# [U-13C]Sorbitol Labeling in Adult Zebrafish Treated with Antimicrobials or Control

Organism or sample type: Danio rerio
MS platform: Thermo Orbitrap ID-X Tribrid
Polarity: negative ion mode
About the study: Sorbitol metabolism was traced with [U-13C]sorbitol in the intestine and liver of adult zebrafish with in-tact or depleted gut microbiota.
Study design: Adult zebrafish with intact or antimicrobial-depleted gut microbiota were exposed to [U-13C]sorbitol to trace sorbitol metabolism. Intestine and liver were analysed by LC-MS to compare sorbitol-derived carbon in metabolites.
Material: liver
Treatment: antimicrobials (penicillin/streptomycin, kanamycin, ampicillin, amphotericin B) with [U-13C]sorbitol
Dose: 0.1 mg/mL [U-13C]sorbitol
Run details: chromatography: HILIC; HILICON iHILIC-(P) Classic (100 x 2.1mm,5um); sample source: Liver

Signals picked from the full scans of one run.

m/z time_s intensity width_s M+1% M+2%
248.041 498 6.6e3 13 - -
88.004 498 3.1e3 4 - -
156.946 498 3.0e3 22 - -
147.946 499 8.1e3 23 - -
230.016 499 3.8e3 7 - -
141.021 499 3.5e3 11 - -
151.043 499 3.2e3 16 - -
181.966 499 2.9e3 5 - -
135.045 499 2.8e3 11 - -
96.976 499 2.7e3 5 - -
167.021 499 5.9e4 7 - -
208.985 499 8.0e3 4 - -
99.009 499 6.5e3 11 - -
266.051 500 6.1e3 13 - -
119.037 500 1.1e4 24 - -
187.003 502 3.4e3 5 - -
99.009 502 3.3e3 2 - -
521.034 502 2.5e3 4 - -
103.041 502 8.2e3 5 - -
83.026 502 6.9e3 7 - -
96.970 502 2.5e3 4 - -
157.125 503 4.3e3 10 - -
68.996 503 3.4e3 4 - -
125.007 503 2.7e4 3 - -
123.998 503 5.8e3 3 - -
124.018 503 3.7e3 7 - -
123.982 503 3.4e3 5 - -
118.993 503 3.3e3 8 - -
128.010 503 3.3e3 5 - -
101.025 503 3.2e3 5 - -
94.981 504 4.3e3 5 - -
248.044 504 2.6e3 9 - -
249.029 504 2.5e3 10 - -
217.005 505 7.9e3 7 - -
125.007 506 3.8e4 8 - -
206.010 506 1.1e4 21 - -
129.056 506 2.7e3 4 - -
250.025 507 5.1e3 9 22 -
182.990 507 1.1e4 5 - -
499.053 507 9.8e3 8 13 15
206.012 507 7.7e3 11 - -
116.072 507 3.3e3 5 - -
173.423 507 3.1e3 21 - -
250.021 507 2.8e3 6 - -
81.953 508 3.6e3 11 - -
125.005 509 1.0e4 12 - -
124.013 510 1.7e4 11 - -
150.023 510 3.4e3 9 - -
114.937 510 5.5e3 4 - -
127.007 510 4.4e3 10 - -
81.954 510 2.9e3 10 - -
124.014 511 1.1e4 9 - -
174.958 511 5.6e3 12 - -
124.033 511 4.0e3 7 - -
73.030 511 5.1e3 4 - -
123.983 511 3.2e3 9 - -
106.981 511 2.9e3 11 - -
124.026 511 2.8e3 10 - -
124.051 512 4.1e3 8 - -
341.110 512 3.5e3 11 - -
101.025 512 2.5e3 7 - -
281.088 513 2.2e4 10 10 -
154.064 513 6.6e3 4 - -
401.131 513 5.6e3 9 15 -
243.012 514 2.7e3 12 - -
187.003 515 4.0e3 7 - -
156.998 516 3.8e3 39 - -
270.103 516 3.5e3 4 - -
87.009 516 3.3e3 5 - -
120.038 516 2.1e4 5 - -
96.970 517 7.2e3 3 - -
82.041 517 4.7e3 13 - -
271.004 517 1.9e4 10 6 -
119.976 518 4.1e3 9 - -
136.863 519 2.9e3 4 - -
173.424 519 2.9e3 13 - -
208.985 520 9.5e3 11 - -
156.997 520 3.2e3 17 - -
181.966 521 3.2e3 11 - -
110.024 521 3.0e3 24 - -
114.936 522 2.4e4 11 - -
120.038 522 2.4e4 7 - -
88.040 522 1.2e4 18 - -
102.056 522 3.1e3 5 - -
195.051 522 1.4e4 11 9 -
141.019 522 9.7e3 9 - -
134.894 523 8.4e3 27 - -
130.087 523 2.3e4 87 - -
94.981 524 4.2e4 22 - -
116.072 524 1.4e4 85 - -
98.972 524 7.3e3 13 - -
96.976 524 4.3e3 13 - -
96.970 525 1.5e4 50 - -
141.020 525 1.0e4 18 - -
88.004 525 3.2e3 5 - -
114.936 525 2.7e4 4 - -
134.866 525 5.7e3 33 - -
111.020 525 5.4e3 81 - -
109.041 525 3.2e3 7 - -
136.863 525 3.0e3 7 - -
101.061 525 2.5e3 15 - -
120.039 526 1.9e4 4 - -
125.900 526 5.2e4 17 - -
99.020 526 5.6e3 83 - -
121.031 527 4.5e3 18 - -
116.929 528 3.2e3 4 - -
145.065 528 7.0e3 5 - -
227.065 528 5.6e3 10 11 -
106.041 528 4.0e3 8 - -
128.035 529 1.2e4 21 - -
146.025 529 5.2e3 84 - -
203.020 529 3.2e3 8 - -
347.103 529 4.0e3 10 - -
313.113 529 2.9e3 6 - -
127.051 530 2.3e4 7 5 -
230.039 531 5.3e3 8 - -
115.041 531 2.9e3 6 - -
146.059 531 2.8e3 7 - -
401.130 532 5.2e3 10 - -
74.025 532 6.6e4 4 - -
75.009 532 3.3e3 7 - -
155.065 532 2.8e3 38 - -
131.035 533 1.1e4 13 7 -
135.045 533 3.1e3 19 - -
99.020 533 2.9e3 2 - -
88.004 534 2.8e3 4 - -
106.041 535 7.0e3 21 - -
112.052 536 1.2e4 80 - -
308.099 536 1.0e4 10 18 -
146.046 536 6.1e3 9 - -
99.007 536 2.8e3 4 - -
122.025 537 2.9e3 84 - -
96.977 537 2.5e3 7 - -
120.038 537 2.7e4 8 6 -
141.020 538 1.1e4 17 - -
141.013 538 3.1e3 4 - -
151.043 538 2.8e3 6 - -
256.236 539 3.5e3 84 - -
130.060 539 2.4e3 13 - -
88.004 539 5.0e3 81 - -
109.041 539 4.7e3 63 - -
87.045 539 3.1e3 55 - -
116.928 540 3.9e3 69 - -
131.046 542 3.5e4 2 - -
151.043 542 4.0e3 20 - -
94.981 542 4.6e4 7 - -
78.959 542 3.5e3 11 - -
239.077 542 2.8e3 8 - -
283.264 543 8.8e3 90 22 -
136.863 543 3.1e3 12 - -
127.001 543 2.9e3 4 - -
141.020 543 1.1e4 23 - -
146.969 543 2.8e3 17 - -
146.968 543 2.6e3 21 - -
123.904 543 2.5e3 13 - -
124.041 544 3.3e3 5 - -
116.929 544 2.7e3 6 - -
174.992 545 3.9e3 42 - -
126.031 545 3.1e3 41 - -
103.956 545 2.6e3 13 - -
116.036 545 2.4e3 13 - -
114.936 545 5.9e4 19 - -
113.035 545 1.4e4 3 - -
116.934 546 1.7e4 17 - -
147.946 546 9.9e3 74 - -
99.008 546 2.8e3 5 - -
200.050 546 6.3e3 9 - -
114.019 546 5.5e3 9 - -
173.423 546 3.2e3 11 - -
216.023 547 3.3e3 8 - -
115.040 547 3.0e3 4 - -
113.036 548 1.3e4 4 - -
106.041 548 6.8e3 4 - -
101.024 548 1.2e4 45 - -
175.024 548 7.1e3 7 - -
95.025 548 3.6e3 30 - -
213.049 548 3.2e3 10 - -
157.123 551 1.9e4 149 - -
121.031 551 5.8e3 22 - -
88.041 551 3.1e3 5 - -
120.038 553 2.1e4 5 - -
186.038 554 3.8e3 8 - -
116.929 554 2.8e3 4 - -
161.046 554 2.6e3 5 - -
141.020 554 9.8e3 18 - -
149.944 554 4.3e3 67 - -
173.423 554 3.0e3 14 - -
92.025 554 2.9e3 41 - -
76.970 554 2.5e3 8 - -
94.981 555 3.7e4 4 - -
288.120 555 5.5e3 7 22 -
121.039 555 4.3e3 60 - -
99.007 555 3.5e3 6 - -
74.025 555 2.0e4 7 - -
189.012 555 6.4e3 8 - -
195.051 555 3.5e3 9 - -
88.004 555 2.8e3 7 - -
111.020 556 3.8e3 6 - -
110.985 557 1.2e4 9 - -
161.045 557 6.5e3 18 - -
